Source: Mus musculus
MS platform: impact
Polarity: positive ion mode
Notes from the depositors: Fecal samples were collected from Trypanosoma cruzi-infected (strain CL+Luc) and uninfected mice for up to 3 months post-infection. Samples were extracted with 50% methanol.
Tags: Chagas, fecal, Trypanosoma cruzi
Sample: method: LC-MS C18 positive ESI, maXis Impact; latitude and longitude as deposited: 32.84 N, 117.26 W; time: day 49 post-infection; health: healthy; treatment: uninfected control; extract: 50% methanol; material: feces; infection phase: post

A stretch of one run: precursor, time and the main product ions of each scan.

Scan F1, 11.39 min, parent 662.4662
{"ms2": [[99.0877, 0.688], [117.0980, 0.751], [133.0899, 0.734], [417.2653, 0.954], [425.2679, 0.789], [439.2844, 0.680], [453.2980, 0.914], [490.3161, 0.863], [497.3242, 0.946], [511.3382, 0.829], [526.3433, 0.766], [533.3513, 0.829], [540.3649, 0.743], [541.3471, 0.894], [570.3668, 0.806], [621.4107, 0.677], [659.9388, 1.000], [660.1971, 0.832]]}

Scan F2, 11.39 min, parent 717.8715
{"ms2": [[117.0959, 0.904], [389.2548, 0.767], [402.2639, 0.759], [409.2711, 0.769], [431.2846, 0.816], [433.2806, 0.750], [438.2916, 0.987], [447.2944, 0.953], [460.3067, 1.000], [467.3135, 0.711], [489.3240, 0.887], [496.3320, 0.727], [505.3386, 0.705], [518.3472, 0.687], [547.3664, 0.718], [621.4207, 0.790], [665.4458, 0.693], [679.4626, 0.857]]}

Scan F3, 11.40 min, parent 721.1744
{"ms2": [[117.0968, 0.030], [389.2534, 0.030], [402.2634, 0.035], [409.2697, 0.038], [431.2824, 0.036], [433.2812, 0.034], [438.2918, 0.039], [447.2965, 0.039], [460.3055, 0.048], [467.3123, 0.042], [489.3241, 0.044], [496.3339, 0.032], [505.3382, 0.030], [563.3785, 0.031], [621.4199, 0.030], [665.4487, 0.030], [679.4648, 0.036], [721.1642, 1.000]]}

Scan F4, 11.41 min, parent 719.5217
{"ms2": [[117.0957, 0.965], [175.1376, 0.855], [389.2539, 0.708], [402.2632, 0.760], [409.2705, 0.838], [431.2841, 1.000], [433.2811, 0.920], [438.2923, 0.887], [447.2952, 0.931], [460.3059, 0.981], [467.3127, 0.833], [489.3235, 0.867], [496.3356, 0.714], [505.3364, 0.718], [549.3651, 0.721], [563.3789, 0.884], [621.4207, 0.796], [679.4625, 0.842]]}

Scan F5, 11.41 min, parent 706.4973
{"ms2": [[117.0962, 0.048], [175.1377, 0.049], [380.2503, 0.045], [389.2556, 0.060], [409.2710, 0.066], [438.2924, 0.071], [438.7915, 0.039], [447.2965, 0.074], [467.3125, 0.073], [496.3341, 0.063], [505.3398, 0.059], [525.3543, 0.047], [563.3796, 0.057], [621.4207, 0.054], [679.4639, 0.072], [686.8064, 0.086], [687.1409, 0.073], [706.4882, 1.000]]}

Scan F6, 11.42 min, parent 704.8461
{"ms2": [[117.0957, 0.487], [380.2497, 0.489], [389.2539, 0.725], [409.2715, 0.728], [438.2918, 0.735], [447.2958, 0.767], [467.3133, 0.711], [496.3340, 0.598], [505.3380, 0.700], [525.3528, 0.450], [563.3795, 0.609], [621.4207, 0.609], [679.4607, 0.798], [686.8050, 0.498], [701.4832, 0.631], [701.8174, 1.000], [702.1505, 0.596], [702.4839, 0.417]]}

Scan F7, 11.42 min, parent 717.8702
{"ms2": [[117.0967, 0.837], [380.2503, 0.638], [389.2545, 0.614], [402.2627, 0.661], [409.2718, 0.779], [431.2842, 0.779], [433.2809, 0.704], [438.2916, 0.942], [447.2970, 0.886], [460.3056, 0.840], [467.3129, 1.000], [489.3251, 0.827], [496.3338, 0.811], [505.3379, 0.658], [549.3635, 0.612], [621.4211, 0.751], [665.4493, 0.782], [679.4636, 0.804]]}

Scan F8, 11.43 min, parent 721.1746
{"ms2": [[117.0958, 0.034], [389.2548, 0.029], [402.2634, 0.030], [431.2835, 0.047], [433.2796, 0.033], [438.2921, 0.045], [447.2955, 0.044], [460.3051, 0.043], [467.3112, 0.039], [489.3248, 0.038], [491.3217, 0.029], [496.3339, 0.035], [505.3382, 0.036], [518.3464, 0.034], [563.3770, 0.030], [621.4200, 0.032], [679.4619, 0.037], [721.1639, 1.000]]}

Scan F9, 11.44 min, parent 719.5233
{"ms2": [[117.0961, 0.970], [175.1380, 0.809], [389.2545, 0.737], [402.2615, 0.781], [409.2710, 0.753], [431.2829, 0.962], [433.2808, 0.960], [438.2913, 0.936], [447.2965, 0.945], [460.3046, 0.915], [467.3116, 0.917], [489.3247, 1.000], [496.3334, 0.771], [505.3389, 0.822], [518.3460, 0.799], [563.3784, 0.758], [621.4196, 0.809], [679.4626, 0.811]]}

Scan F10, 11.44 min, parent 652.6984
{"ms2": [[117.0965, 0.958], [133.0911, 0.689], [151.0896, 0.635], [177.1176, 0.605], [359.2298, 0.717], [381.2393, 0.607], [424.2752, 0.970], [432.2711, 0.811], [446.2862, 0.692], [461.2928, 0.615], [468.3024, 0.585], [475.3127, 0.642], [482.3176, 0.639], [497.3201, 0.704], [504.3333, 0.692], [526.3403, 0.669], [540.3582, 1.000], [649.4363, 0.868]]}

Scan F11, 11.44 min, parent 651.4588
{"ms2": [[117.0958, 0.484], [359.2229, 0.446], [388.2472, 0.527], [432.2743, 0.394], [446.2911, 0.416], [460.3005, 0.382], [475.2910, 0.395], [504.3266, 0.375], [519.3381, 0.484], [526.3342, 0.392], [540.3560, 0.586], [555.3650, 0.606], [584.3893, 0.397], [591.4008, 0.381], [648.4362, 1.000], [648.9410, 0.427], [649.1749, 0.409], [649.4269, 0.518]]}

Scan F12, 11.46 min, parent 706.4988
{"ms2": [[117.0957, 0.610], [175.1367, 0.444], [380.2482, 0.583], [389.2537, 0.758], [409.2691, 0.876], [409.7721, 0.450], [438.2900, 1.000], [438.7918, 0.519], [447.2951, 0.991], [467.3110, 0.983], [467.8128, 0.491], [496.3311, 0.805], [505.3350, 0.802], [525.3538, 0.604], [554.3737, 0.457], [563.3773, 0.692], [621.4191, 0.760], [679.4614, 0.960]]}

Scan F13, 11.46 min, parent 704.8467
{"ms2": [[117.0960, 0.657], [175.1368, 0.608], [186.1279, 0.420], [380.2488, 0.609], [389.2531, 0.761], [409.2690, 0.855], [409.7712, 0.432], [438.2903, 0.868], [438.7913, 0.416], [447.2941, 1.000], [467.3106, 0.881], [467.8123, 0.451], [496.3316, 0.913], [505.3368, 0.852], [525.3525, 0.652], [563.3764, 0.752], [621.4193, 0.907], [679.4598, 0.967]]}

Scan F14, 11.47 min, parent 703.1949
{"ms2": [[117.0963, 0.575], [380.2494, 0.636], [389.2531, 0.745], [409.2699, 0.908], [409.7708, 0.420], [438.2898, 0.917], [438.7918, 0.465], [447.2943, 1.000], [467.3111, 0.936], [467.8123, 0.475], [496.3324, 0.792], [496.8344, 0.490], [505.3369, 0.804], [525.3532, 0.604], [554.3729, 0.452], [563.3782, 0.682], [621.4202, 0.838], [679.4612, 0.912]]}

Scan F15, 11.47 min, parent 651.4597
{"ms2": [[89.0640, 0.491], [133.0911, 0.530], [158.9700, 0.526], [175.1383, 0.516], [403.2516, 0.463], [417.2652, 0.448], [431.2812, 0.596], [438.2870, 0.631], [446.2877, 0.738], [467.3102, 0.486], [482.3166, 0.533], [505.3233, 0.463], [525.3475, 0.484], [540.3569, 0.486], [570.3701, 0.460], [577.3724, 0.479], [648.4348, 1.000], [649.4359, 0.701]]}

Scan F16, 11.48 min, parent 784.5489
{"ms2": [[99.0857, 0.726], [117.0963, 0.726], [175.1372, 1.000], [186.1288, 0.628], [389.2514, 0.644], [410.2589, 0.694], [438.2884, 0.781], [439.2828, 0.760], [468.2992, 0.740], [497.3206, 0.835], [526.3421, 0.656], [555.3644, 0.809], [584.3806, 0.611], [613.4084, 0.561], [621.4181, 0.664], [679.4585, 0.534], [737.4998, 0.715], [739.4854, 0.525]]}

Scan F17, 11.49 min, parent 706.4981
{"ms2": [[117.0958, 0.556], [175.1371, 0.385], [380.2485, 0.604], [389.2527, 0.747], [409.2693, 0.877], [438.2895, 1.000], [438.7931, 0.425], [447.2939, 0.991], [467.3114, 0.984], [467.8127, 0.523], [496.3322, 0.833], [496.8337, 0.458], [505.3356, 0.814], [525.3522, 0.641], [554.3733, 0.450], [563.3774, 0.767], [621.4199, 0.772], [679.4596, 0.945]]}

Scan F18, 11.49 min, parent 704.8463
{"ms2": [[117.0958, 0.640], [175.1372, 0.454], [186.1284, 0.384], [380.2495, 0.588], [389.2530, 0.754], [409.2691, 0.891], [438.2892, 0.918], [438.7930, 0.402], [447.2936, 1.000], [467.3116, 0.980], [467.8117, 0.474], [496.3319, 0.760], [505.3358, 0.903], [525.3535, 0.547], [554.3740, 0.417], [563.3784, 0.752], [621.4177, 0.812], [679.4606, 0.924]]}

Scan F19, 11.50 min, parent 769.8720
{"ms2": [[99.0860, 0.629], [117.0955, 0.933], [175.1372, 0.728], [409.2694, 0.723], [417.2686, 0.658], [438.2899, 0.786], [446.2883, 0.871], [447.2954, 1.000], [467.3122, 0.754], [475.3087, 0.807], [496.3288, 0.716], [504.3286, 0.834], [505.3344, 0.906], [720.8250, 0.849], [721.1641, 0.936], [721.4969, 0.755], [737.5046, 0.741], [753.5026, 0.642]]}

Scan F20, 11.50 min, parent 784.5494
{"ms2": [[99.0855, 0.619], [117.0958, 1.000], [157.1278, 0.821], [389.2562, 0.692], [409.2697, 0.866], [410.2570, 0.693], [438.2874, 0.799], [439.2815, 0.834], [447.2933, 0.742], [468.2993, 0.999], [497.3265, 0.642], [505.3388, 0.644], [526.3455, 0.907], [555.3623, 0.849], [584.3845, 0.815], [621.4159, 0.700], [679.4651, 0.750], [737.4999, 0.834]]}

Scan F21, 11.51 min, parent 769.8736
{"ms2": [[117.0962, 1.000], [175.1366, 0.701], [389.2538, 0.662], [409.2693, 0.897], [417.2676, 0.692], [438.2894, 0.798], [446.2895, 0.889], [447.2946, 0.868], [467.3108, 0.644], [475.3064, 0.863], [504.3284, 0.769], [525.3547, 0.618], [562.3690, 0.644], [563.3754, 0.642], [621.4172, 0.642], [720.8286, 0.714], [721.1621, 0.759], [721.4974, 0.652]]}

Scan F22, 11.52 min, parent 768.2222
{"ms2": [[117.0958, 0.850], [157.1262, 0.583], [175.1379, 0.783], [388.2472, 0.586], [405.2455, 0.581], [417.2685, 0.712], [438.2899, 0.578], [446.2876, 0.750], [447.2953, 0.954], [467.3096, 0.621], [475.3104, 1.000], [504.3300, 0.583], [505.3377, 0.773], [562.3739, 0.721], [720.8293, 0.793], [721.1589, 0.785], [737.5016, 0.747], [753.4999, 0.729]]}

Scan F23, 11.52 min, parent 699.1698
{"ms2": [[117.0962, 0.848], [157.1265, 0.367], [175.1374, 0.717], [186.1277, 0.450], [233.1779, 0.421], [380.2485, 0.491], [389.2534, 0.746], [409.2693, 0.688], [438.2905, 0.897], [438.7911, 0.380], [447.2948, 1.000], [467.3126, 0.725], [496.3333, 0.738], [505.3370, 0.980], [525.3557, 0.412], [563.3776, 0.803], [621.4186, 0.862], [679.4614, 0.748]]}

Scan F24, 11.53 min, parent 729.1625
{"ms2": [[705.8067, 0.016], [706.1523, 0.846], [706.4867, 1.000], [706.6094, 0.016], [706.8215, 0.708], [707.1552, 0.348], [707.4902, 0.143], [707.8231, 0.031], [710.9763, 0.016], [711.2289, 0.035], [711.4727, 0.052], [711.7285, 0.026], [725.4977, 0.068], [725.8371, 0.025], [726.1663, 0.040], [726.4897, 0.039], [726.8201, 0.018], [727.4730, 0.044]]}

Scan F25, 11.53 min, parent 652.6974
{"ms2": [[117.0970, 0.032], [157.1255, 0.025], [389.2395, 0.034], [409.2710, 0.039], [431.2786, 0.030], [438.2935, 0.049], [447.2905, 0.035], [467.3105, 0.032], [475.3065, 0.030], [496.3348, 0.063], [505.3261, 0.036], [525.3484, 0.033], [525.8475, 0.030], [547.3693, 0.029], [554.3708, 0.049], [585.3727, 0.025], [625.3736, 0.034], [652.6879, 1.000]]}

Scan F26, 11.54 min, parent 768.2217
{"ms2": [[117.0960, 1.000], [157.1262, 0.746], [175.1384, 0.594], [388.2445, 0.512], [446.2863, 0.792], [447.2927, 0.803], [467.3117, 0.583], [475.3117, 0.671], [496.3338, 0.605], [504.3286, 0.669], [505.3345, 0.629], [525.3547, 0.558], [533.3519, 0.611], [562.3721, 0.649], [563.3761, 0.715], [621.4235, 0.539], [679.4609, 0.646], [753.4982, 0.560]]}

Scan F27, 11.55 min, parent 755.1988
{"ms2": [[117.0961, 0.335], [380.2463, 0.295], [395.2543, 0.294], [424.2747, 0.441], [438.2915, 0.433], [447.2932, 0.310], [453.2965, 0.391], [467.3093, 0.404], [482.3187, 0.514], [482.8175, 0.294], [496.3320, 0.304], [511.3360, 0.384], [540.3610, 0.376], [679.4586, 0.309], [706.1520, 0.547], [706.4863, 1.000], [706.8203, 0.532], [737.4985, 0.375]]}

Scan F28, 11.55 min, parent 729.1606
{"ms2": [[706.0423, 0.016], [706.1516, 0.851], [706.3622, 0.017], [706.4874, 1.000], [706.8219, 0.662], [707.1542, 0.310], [707.4936, 0.146], [707.8259, 0.049], [710.9757, 0.021], [711.2226, 0.022], [711.4744, 0.021], [711.7271, 0.016], [725.4963, 0.067], [725.8278, 0.074], [726.1594, 0.049], [726.4977, 0.031], [726.8252, 0.029], [727.4840, 0.033]]}

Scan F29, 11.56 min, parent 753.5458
{"ms2": [[117.0961, 0.482], [175.1383, 0.444], [409.2698, 0.380], [424.2757, 0.458], [438.2899, 0.471], [447.2944, 0.449], [453.2946, 0.501], [467.3116, 0.426], [477.3064, 0.358], [496.3316, 0.365], [511.3379, 0.404], [540.3574, 0.376], [563.3762, 0.357], [621.4207, 0.366], [679.4625, 0.350], [706.1513, 0.801], [706.4865, 1.000], [706.8201, 0.627]]}

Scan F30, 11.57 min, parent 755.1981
{"ms2": [[117.0958, 0.465], [395.2505, 0.389], [409.2682, 0.445], [419.2620, 0.396], [424.2744, 0.569], [438.2902, 0.673], [447.2943, 0.423], [453.2959, 0.632], [467.3090, 0.459], [482.3153, 0.500], [496.3303, 0.426], [505.3346, 0.392], [511.3375, 0.620], [540.3580, 0.423], [706.1522, 0.795], [706.4861, 1.000], [706.8212, 0.703], [737.5026, 0.416]]}

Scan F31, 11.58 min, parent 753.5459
{"ms2": [[117.0959, 0.561], [175.1370, 0.550], [409.2710, 0.531], [424.2759, 0.593], [438.2924, 0.565], [447.2947, 0.675], [453.2933, 0.506], [467.3111, 0.522], [482.3163, 0.603], [505.3348, 0.446], [511.3364, 0.643], [621.4207, 0.474], [679.4627, 0.440], [706.1539, 0.981], [706.4871, 1.000], [706.8230, 0.570], [709.4730, 0.487], [737.5021, 0.599]]}

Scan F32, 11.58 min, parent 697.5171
{"ms2": [[117.0963, 0.765], [175.1372, 0.488], [233.1786, 0.442], [351.2307, 0.390], [380.2476, 0.583], [389.2519, 0.665], [409.2699, 0.711], [438.2902, 1.000], [438.7913, 0.379], [447.2939, 0.857], [467.3119, 0.894], [496.3308, 0.636], [505.3360, 0.715], [525.3524, 0.468], [563.3767, 0.521], [621.4196, 0.517], [695.2354, 0.391], [695.4766, 0.419]]}

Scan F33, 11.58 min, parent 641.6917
{"ms2": [[115.0788, 0.552], [117.0972, 0.536], [373.2393, 0.501], [380.2463, 0.584], [409.2675, 0.529], [431.2847, 0.571], [432.2808, 0.519], [438.2943, 1.000], [447.2870, 0.609], [460.3060, 0.579], [467.3082, 0.546], [489.3230, 0.762], [496.3328, 0.740], [496.8369, 0.494], [505.3317, 0.627], [547.3699, 0.606], [563.3642, 0.574], [592.3792, 0.481]]}

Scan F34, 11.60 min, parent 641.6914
{"ms2": [[409.2735, 0.704], [431.2813, 0.467], [438.2923, 1.000], [447.2927, 0.729], [467.3106, 0.914], [476.2979, 0.522], [496.3313, 0.702], [496.8320, 0.549], [525.3515, 0.460], [525.8564, 0.455], [547.3682, 0.484], [554.3765, 0.420], [554.8738, 0.509], [563.3748, 0.524], [570.3654, 0.440], [592.3841, 0.478], [621.4185, 0.487], [639.3984, 0.469]]}

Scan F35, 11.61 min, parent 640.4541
{"ms2": [[117.0973, 0.407], [175.1407, 0.366], [349.1828, 0.392], [351.2210, 0.364], [373.2394, 0.399], [438.7939, 0.468], [447.2874, 0.373], [460.3049, 0.433], [467.3103, 0.678], [489.3196, 0.447], [496.3306, 1.000], [518.3478, 0.371], [525.3607, 0.789], [534.3326, 0.416], [554.3722, 0.754], [563.3685, 0.597], [581.3502, 0.388], [621.4080, 0.499]]}

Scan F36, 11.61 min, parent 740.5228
{"ms2": [[117.0967, 0.393], [175.1373, 0.392], [389.2538, 0.414], [409.2684, 0.421], [431.2843, 0.326], [433.2779, 0.351], [438.2887, 0.369], [447.2942, 0.438], [460.3048, 0.462], [467.3131, 0.413], [489.3246, 0.449], [496.3325, 0.340], [505.3374, 0.364], [518.3448, 0.366], [720.8342, 1.000], [721.1627, 0.643], [721.4952, 0.639], [737.5016, 0.525]]}

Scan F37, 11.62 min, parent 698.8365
{"ms2": [[117.0960, 0.801], [157.1273, 0.309], [175.1380, 0.685], [186.1282, 0.314], [233.1795, 0.453], [380.2495, 0.572], [389.2533, 0.568], [409.2719, 0.741], [438.2907, 0.652], [438.7948, 0.338], [447.2962, 1.000], [467.3118, 0.674], [496.3331, 0.613], [505.3380, 0.830], [525.3542, 0.385], [563.3779, 0.673], [621.4244, 0.646], [679.4626, 0.643]]}

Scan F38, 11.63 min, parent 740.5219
{"ms2": [[117.0960, 0.045], [402.2607, 0.044], [409.2710, 0.037], [431.2827, 0.048], [438.2942, 0.040], [447.2960, 0.045], [460.3085, 0.048], [467.3134, 0.051], [489.3244, 0.043], [496.3328, 0.038], [518.3493, 0.043], [525.3557, 0.038], [621.4207, 0.037], [679.4659, 0.046], [720.8303, 0.042], [721.1672, 0.051], [737.4995, 0.042], [740.5118, 1.000]]}

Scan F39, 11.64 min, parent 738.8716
{"ms2": [[117.0961, 1.000], [175.1379, 0.620], [402.2633, 0.655], [409.2702, 0.661], [431.2831, 0.812], [433.2798, 0.656], [447.2954, 0.808], [460.3026, 0.704], [496.3308, 0.681], [505.3364, 0.779], [621.4180, 0.614], [665.4526, 0.624], [679.4576, 0.719], [723.4906, 0.792], [735.4977, 0.773], [735.8393, 0.839], [736.1731, 0.806], [736.4987, 0.843]]}

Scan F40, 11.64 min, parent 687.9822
{"ms2": [[115.0804, 0.655], [117.0956, 0.925], [133.0910, 0.630], [144.0834, 0.696], [157.1258, 0.630], [432.2731, 0.724], [447.2920, 0.756], [454.2849, 0.649], [489.3239, 0.693], [496.3366, 0.747], [526.3495, 0.637], [540.3633, 0.646], [563.3676, 0.633], [621.4252, 0.671], [679.4550, 0.822], [685.4565, 0.740], [686.1295, 0.772], [686.4588, 1.000]]}

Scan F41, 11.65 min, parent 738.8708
{"ms2": [[117.0956, 0.974], [175.1362, 0.883], [375.2385, 0.704], [389.2520, 0.837], [409.2707, 0.828], [431.2819, 0.899], [433.2823, 0.790], [438.2893, 0.795], [447.2948, 0.851], [460.3033, 0.995], [467.3123, 1.000], [489.3228, 0.987], [491.3236, 0.846], [679.4594, 0.768], [735.4927, 0.765], [735.8362, 0.785], [736.4929, 0.920], [736.9917, 0.728]]}

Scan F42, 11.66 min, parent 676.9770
{"ms2": [[115.0823, 0.520], [117.0966, 0.677], [157.1273, 0.449], [175.1368, 0.529], [373.2381, 0.579], [461.2999, 0.516], [475.3093, 0.453], [482.3204, 0.594], [483.3130, 0.416], [533.3506, 0.410], [548.3513, 0.408], [555.3629, 0.403], [577.3738, 0.445], [621.4129, 0.529], [674.4477, 0.622], [674.7047, 1.000], [674.9457, 0.501], [675.4482, 0.646]]}

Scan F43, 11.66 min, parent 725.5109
{"ms2": [[380.2477, 0.166], [389.2532, 0.127], [409.2713, 0.171], [438.2877, 0.240], [447.2954, 0.172], [467.3104, 0.189], [496.3330, 0.178], [505.3352, 0.129], [525.3559, 0.136], [563.3768, 0.123], [621.4179, 0.138], [679.4595, 0.176], [706.1508, 0.946], [706.4869, 1.000], [706.8200, 0.641], [707.1597, 0.292], [721.8340, 0.158], [722.2322, 0.129]]}

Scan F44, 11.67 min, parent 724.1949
{"ms2": [[117.0958, 0.116], [380.2497, 0.117], [409.2699, 0.107], [438.2878, 0.133], [447.2950, 0.128], [467.3103, 0.162], [563.3734, 0.111], [621.4189, 0.117], [706.1516, 0.567], [706.4854, 0.539], [706.8204, 0.242], [720.8268, 0.524], [721.1627, 1.000], [721.4958, 0.705], [721.8304, 0.286], [722.1694, 0.124], [722.2313, 0.103], [722.4857, 0.132]]}

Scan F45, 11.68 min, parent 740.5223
{"ms2": [[117.0955, 0.811], [375.2377, 0.656], [389.2532, 0.654], [402.2614, 0.833], [409.2691, 0.961], [431.2824, 1.000], [433.2790, 0.670], [438.2905, 0.738], [447.2937, 0.716], [460.3018, 0.876], [467.3120, 0.899], [489.3221, 0.781], [496.3330, 0.901], [518.3452, 0.623], [547.3660, 0.715], [679.4606, 0.857], [723.4889, 0.779], [737.5039, 0.866]]}

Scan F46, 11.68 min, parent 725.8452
{"ms2": [[117.0951, 0.201], [175.1365, 0.192], [380.2478, 0.228], [389.2538, 0.208], [409.2684, 0.332], [438.2889, 0.340], [447.2965, 0.291], [467.3127, 0.270], [467.8129, 0.201], [496.3329, 0.278], [505.3365, 0.254], [525.3505, 0.207], [621.4202, 0.198], [679.4570, 0.239], [706.1537, 1.000], [706.4833, 0.964], [706.8192, 0.740], [707.1529, 0.202]]}

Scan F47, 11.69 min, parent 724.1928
{"ms2": [[175.1383, 0.206], [380.2507, 0.217], [389.2523, 0.230], [409.2702, 0.269], [438.2895, 0.219], [447.2920, 0.229], [467.3106, 0.302], [496.3312, 0.249], [505.3385, 0.248], [621.4206, 0.202], [679.4580, 0.337], [706.1499, 0.662], [706.4858, 0.508], [706.8249, 0.273], [720.8267, 0.632], [721.1636, 1.000], [721.4968, 0.588], [721.8314, 0.297]]}

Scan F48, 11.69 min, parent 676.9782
{"ms2": [[133.0925, 0.619], [175.1360, 0.752], [391.2346, 0.603], [417.2628, 0.577], [432.2730, 0.582], [446.2901, 0.600], [447.2869, 0.668], [468.2996, 0.765], [483.3079, 0.673], [490.3168, 0.582], [504.3330, 0.626], [511.3442, 0.814], [534.3378, 0.600], [562.3658, 0.673], [591.3920, 0.624], [641.9339, 0.595], [674.6942, 0.804], [675.4498, 1.000]]}

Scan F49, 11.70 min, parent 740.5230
{"ms2": [[117.0960, 0.711], [380.2492, 0.601], [402.2620, 0.727], [409.2717, 0.872], [431.2834, 0.988], [433.2794, 0.769], [438.2935, 0.905], [447.2958, 0.766], [460.3051, 0.787], [467.3104, 1.000], [489.3255, 0.874], [496.3331, 0.769], [505.3379, 0.682], [518.3459, 0.704], [563.3792, 0.604], [621.4218, 0.620], [723.4912, 0.754], [737.5008, 0.992]]}

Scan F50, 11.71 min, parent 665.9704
{"ms2": [[117.0964, 0.257], [226.9560, 0.514], [389.2449, 0.215], [395.2549, 0.238], [409.2705, 0.208], [410.2580, 0.213], [475.3087, 0.256], [496.3328, 0.216], [504.3293, 0.269], [540.3658, 0.216], [554.3815, 0.279], [555.3687, 0.209], [562.3693, 0.221], [663.1861, 0.261], [663.4417, 0.302], [663.6936, 0.215], [663.9442, 0.355], [665.9611, 1.000]]}

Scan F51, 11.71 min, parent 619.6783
{"ms2": [[158.9678, 0.026], [380.2511, 0.035], [409.2681, 0.044], [431.2862, 0.025], [438.2932, 0.041], [461.3047, 0.027], [467.3128, 0.052], [475.3049, 0.023], [496.3297, 0.023], [496.8391, 0.028], [519.8268, 0.029], [525.3520, 0.037], [547.8587, 0.022], [554.3835, 0.024], [573.3603, 0.022], [617.4116, 0.060], [617.9077, 0.043], [619.6691, 1.000]]}

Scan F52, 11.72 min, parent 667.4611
{"ms2": [[158.9702, 0.221], [226.9550, 0.435], [374.2345, 0.232], [381.2378, 0.234], [424.2726, 0.239], [439.2865, 0.212], [461.2970, 0.208], [467.3099, 0.216], [475.3102, 0.216], [482.3186, 0.269], [504.3304, 0.275], [525.3562, 0.235], [533.3553, 0.311], [540.3630, 0.281], [541.3577, 0.226], [548.3547, 0.225], [663.9446, 0.222], [665.9580, 1.000]]}

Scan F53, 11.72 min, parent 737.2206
{"ms2": [[117.0960, 0.701], [402.2618, 0.736], [409.2704, 0.708], [431.2834, 1.000], [433.2803, 0.604], [438.2903, 0.927], [447.2950, 0.638], [460.3032, 0.951], [467.3122, 0.902], [489.3225, 1.000], [491.3232, 0.680], [496.3342, 0.765], [505.3380, 0.687], [518.3450, 0.678], [525.3542, 0.573], [621.4202, 0.675], [679.4622, 0.693], [723.4854, 0.652]]}

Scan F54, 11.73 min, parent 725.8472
{"ms2": [[117.0959, 0.656], [380.2484, 0.583], [389.2532, 0.655], [409.2696, 0.875], [438.2898, 0.909], [438.7923, 0.549], [447.2950, 0.968], [467.3115, 1.000], [496.3319, 0.898], [496.8331, 0.475], [505.3362, 0.690], [525.3539, 0.619], [554.3757, 0.672], [563.3789, 0.555], [621.4199, 0.686], [679.4619, 0.769], [706.1515, 0.479], [706.4864, 0.509]]}

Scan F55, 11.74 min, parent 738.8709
{"ms2": [[117.0965, 1.000], [402.2611, 0.595], [409.2691, 0.875], [431.2821, 0.854], [433.2793, 0.588], [438.2893, 0.818], [447.2921, 0.696], [460.3029, 0.971], [467.3117, 0.876], [489.3246, 0.677], [505.3347, 0.739], [518.3453, 0.698], [547.3671, 0.685], [621.4206, 0.614], [679.4594, 0.728], [723.4876, 0.651], [736.7417, 0.646], [736.9923, 0.716]]}

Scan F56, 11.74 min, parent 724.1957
{"ms2": [[117.0958, 0.621], [175.1366, 0.505], [380.2495, 0.659], [389.2517, 0.642], [409.2701, 0.778], [438.2907, 1.000], [447.2943, 0.816], [467.3102, 0.845], [467.8126, 0.466], [496.3337, 0.851], [496.8357, 0.464], [505.3361, 0.771], [525.3542, 0.656], [554.3728, 0.419], [563.3774, 0.612], [621.4184, 0.650], [679.4614, 0.756], [721.1625, 0.415]]}

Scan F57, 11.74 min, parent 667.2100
{"ms2": [[133.0896, 0.578], [226.9550, 1.000], [388.2430, 0.576], [389.2475, 0.525], [403.2477, 0.596], [409.2699, 0.459], [424.2704, 0.481], [425.2663, 0.484], [438.2915, 0.572], [467.3113, 0.496], [490.3183, 0.506], [497.3157, 0.669], [526.3391, 0.479], [554.3760, 0.492], [555.3642, 0.475], [562.3721, 0.510], [598.4026, 0.457], [663.9412, 0.516]]}

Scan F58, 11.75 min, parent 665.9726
{"ms2": [[117.0967, 0.886], [175.1380, 0.751], [226.9554, 0.724], [380.2481, 0.779], [388.2400, 0.828], [409.2715, 1.000], [410.2575, 0.646], [446.2882, 0.839], [453.2924, 0.746], [467.3111, 0.977], [490.3148, 0.655], [497.3235, 0.696], [519.3370, 0.806], [533.8491, 0.655], [570.3763, 0.643], [584.3965, 0.737], [591.3895, 0.679], [663.4382, 0.709]]}

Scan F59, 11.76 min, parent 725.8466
{"ms2": [[117.0960, 0.521], [186.1281, 0.424], [380.2495, 0.599], [389.2540, 0.704], [409.2694, 0.874], [438.2903, 1.000], [438.7940, 0.489], [447.2950, 0.775], [467.3116, 0.996], [467.8120, 0.494], [496.3322, 0.787], [496.8347, 0.472], [505.3373, 0.694], [525.3536, 0.703], [554.3742, 0.497], [563.3776, 0.556], [621.4209, 0.601], [679.4622, 0.745]]}

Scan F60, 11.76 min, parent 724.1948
{"ms2": [[117.0958, 0.572], [175.1373, 0.570], [380.2498, 0.676], [389.2545, 0.816], [409.2699, 0.866], [438.2912, 1.000], [438.7927, 0.491], [447.2940, 0.937], [467.3113, 0.868], [467.8127, 0.490], [496.3339, 0.892], [496.8353, 0.470], [505.3358, 0.776], [525.3536, 0.687], [554.3749, 0.549], [563.3792, 0.755], [621.4198, 0.778], [679.4630, 0.975]]}

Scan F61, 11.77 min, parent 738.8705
{"ms2": [[117.0965, 0.839], [175.1370, 0.676], [402.2641, 0.619], [409.2701, 0.653], [431.2824, 0.830], [438.2903, 1.000], [447.2945, 0.643], [460.3039, 0.809], [467.3105, 0.694], [489.3258, 0.825], [496.3345, 0.791], [518.3463, 0.770], [547.3702, 0.605], [563.3778, 0.648], [679.4612, 0.693], [723.4869, 0.794], [736.7435, 0.689], [736.9933, 0.710]]}

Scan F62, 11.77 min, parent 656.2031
{"ms2": [[133.0905, 0.963], [157.1256, 0.709], [226.9551, 0.774], [395.2528, 1.000], [410.2553, 0.798], [431.2798, 0.863], [446.2902, 0.826], [453.3009, 0.788], [482.3191, 0.929], [504.3320, 0.805], [504.8324, 0.778], [548.3512, 0.713], [562.3712, 0.808], [569.3795, 0.737], [577.3839, 0.833], [613.4114, 0.726], [635.4113, 0.771], [651.4357, 0.720]]}

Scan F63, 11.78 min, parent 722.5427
{"ms2": [[117.0963, 0.487], [175.1369, 0.377], [380.2489, 0.719], [389.2538, 0.580], [409.2704, 0.832], [438.2915, 0.945], [438.7922, 0.430], [447.2943, 0.892], [467.3119, 1.000], [467.8139, 0.453], [496.3334, 0.788], [496.8341, 0.446], [505.3368, 0.648], [525.3543, 0.628], [554.3749, 0.491], [563.3782, 0.505], [621.4206, 0.540], [679.4617, 0.684]]}

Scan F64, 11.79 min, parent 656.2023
{"ms2": [[117.0964, 0.728], [175.1361, 0.653], [389.2507, 0.692], [417.2697, 0.680], [432.2735, 1.000], [438.2886, 0.825], [439.2746, 0.795], [446.2875, 0.819], [449.2786, 0.804], [461.2945, 0.683], [468.2969, 0.683], [482.8199, 0.786], [497.3235, 0.861], [504.3322, 0.813], [511.3310, 0.656], [519.3430, 0.892], [533.3544, 0.635], [548.3539, 0.807]]}

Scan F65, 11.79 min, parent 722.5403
{"ms2": [[117.0958, 0.467], [175.1372, 0.376], [380.2487, 0.559], [389.2538, 0.644], [409.2703, 0.773], [438.2912, 0.899], [438.7930, 0.522], [447.2955, 0.802], [467.3113, 1.000], [467.8138, 0.465], [496.3330, 0.833], [496.8361, 0.417], [505.3375, 0.614], [525.3542, 0.694], [554.3746, 0.493], [563.3786, 0.617], [621.4207, 0.649], [679.4623, 0.696]]}

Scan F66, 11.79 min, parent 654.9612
{"ms2": [[117.0958, 0.975], [158.9697, 0.688], [402.2634, 0.869], [403.2518, 0.862], [431.2718, 0.767], [475.3040, 0.731], [497.3285, 0.774], [511.3375, 0.814], [511.8408, 0.782], [519.3356, 0.800], [526.3477, 0.858], [540.8627, 0.680], [548.3585, 0.691], [591.3872, 0.931], [613.4066, 0.662], [651.4422, 0.688], [652.4352, 0.847], [652.6880, 1.000]]}

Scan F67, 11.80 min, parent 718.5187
{"ms2": [[117.0962, 0.978], [175.1376, 0.700], [186.1290, 0.397], [380.2512, 0.583], [389.2535, 0.796], [409.2718, 0.987], [438.2920, 1.000], [447.2964, 0.964], [467.3132, 0.783], [496.3329, 0.956], [505.3365, 0.823], [525.3539, 0.582], [554.3743, 0.492], [563.3780, 0.728], [621.4200, 0.806], [679.4615, 0.739], [714.9788, 0.533], [715.2283, 0.433]]}

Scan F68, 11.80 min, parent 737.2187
{"ms2": [[117.0962, 0.683], [175.1370, 0.646], [402.2632, 0.769], [409.2719, 0.851], [431.2836, 0.982], [433.2806, 0.653], [438.2926, 1.000], [447.2940, 0.682], [460.3040, 0.845], [467.3126, 0.887], [489.3266, 0.814], [496.3322, 0.852], [505.3370, 0.662], [518.3458, 0.721], [547.3665, 0.648], [563.3787, 0.663], [679.4595, 0.896], [723.4905, 0.810]]}

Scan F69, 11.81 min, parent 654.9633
{"ms2": [[89.0664, 0.591], [117.0953, 0.713], [133.0907, 0.783], [226.9565, 0.665], [395.2568, 0.542], [402.2631, 0.558], [419.2653, 0.555], [446.2860, 0.601], [453.2988, 0.885], [467.3130, 0.785], [475.3079, 0.562], [482.3143, 0.652], [482.8224, 0.593], [497.3309, 0.583], [511.3319, 0.742], [519.3308, 0.762], [651.4486, 0.576], [652.4368, 1.000]]}

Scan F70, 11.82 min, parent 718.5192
{"ms2": [[117.0960, 1.000], [175.1371, 0.699], [186.1292, 0.397], [233.1790, 0.445], [380.2508, 0.460], [389.2539, 0.844], [409.2710, 0.863], [438.2911, 0.956], [447.2955, 0.974], [467.3124, 0.952], [496.3336, 0.815], [505.3387, 0.884], [525.3548, 0.547], [554.3748, 0.463], [563.3793, 0.806], [621.4205, 0.884], [679.4618, 0.865], [714.9808, 0.589]]}

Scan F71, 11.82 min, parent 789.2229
{"ms2": [[117.0968, 0.635], [175.1385, 0.568], [417.2671, 0.662], [438.2909, 0.805], [446.2913, 0.651], [467.3091, 0.713], [475.3125, 0.781], [504.3288, 0.786], [505.3371, 0.617], [533.3495, 0.740], [563.3766, 0.619], [725.5010, 0.737], [725.8340, 0.740], [726.1694, 0.571], [737.5029, 0.754], [740.1744, 1.000], [740.5151, 0.832], [740.8431, 0.599]]}

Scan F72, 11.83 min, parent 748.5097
{"ms2": [[226.9579, 0.013], [714.9711, 0.010], [725.4998, 0.865], [725.8348, 1.000], [725.9905, 0.011], [726.1703, 0.637], [726.2933, 0.012], [726.5043, 0.307], [726.8381, 0.155], [727.1743, 0.045], [727.5062, 0.012], [744.4950, 0.014], [744.8397, 0.078], [745.1761, 0.063], [745.5132, 0.047], [745.8359, 0.044], [746.1727, 0.025], [746.5067, 0.027]]}

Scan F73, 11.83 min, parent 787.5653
{"ms2": [[117.0960, 0.992], [157.1262, 0.691], [175.1376, 1.000], [388.2484, 0.591], [409.2688, 0.757], [417.2685, 0.657], [447.2961, 0.565], [467.3128, 0.698], [475.3081, 0.745], [482.3179, 0.572], [496.3301, 0.576], [504.3303, 0.775], [505.3345, 0.596], [533.3558, 0.612], [737.5016, 0.637], [740.1762, 0.801], [740.5160, 0.827], [740.8510, 0.524]]}

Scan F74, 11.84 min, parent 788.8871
{"ms2": [[117.0958, 0.049], [380.2502, 0.043], [388.2516, 0.037], [438.2899, 0.046], [446.2896, 0.050], [467.3124, 0.042], [475.3085, 0.044], [475.8070, 0.037], [504.3290, 0.045], [505.3348, 0.037], [525.3549, 0.040], [533.3493, 0.047], [563.3836, 0.039], [725.8336, 0.045], [740.1796, 0.042], [740.5092, 0.054], [740.8433, 0.037], [788.8754, 1.000]]}
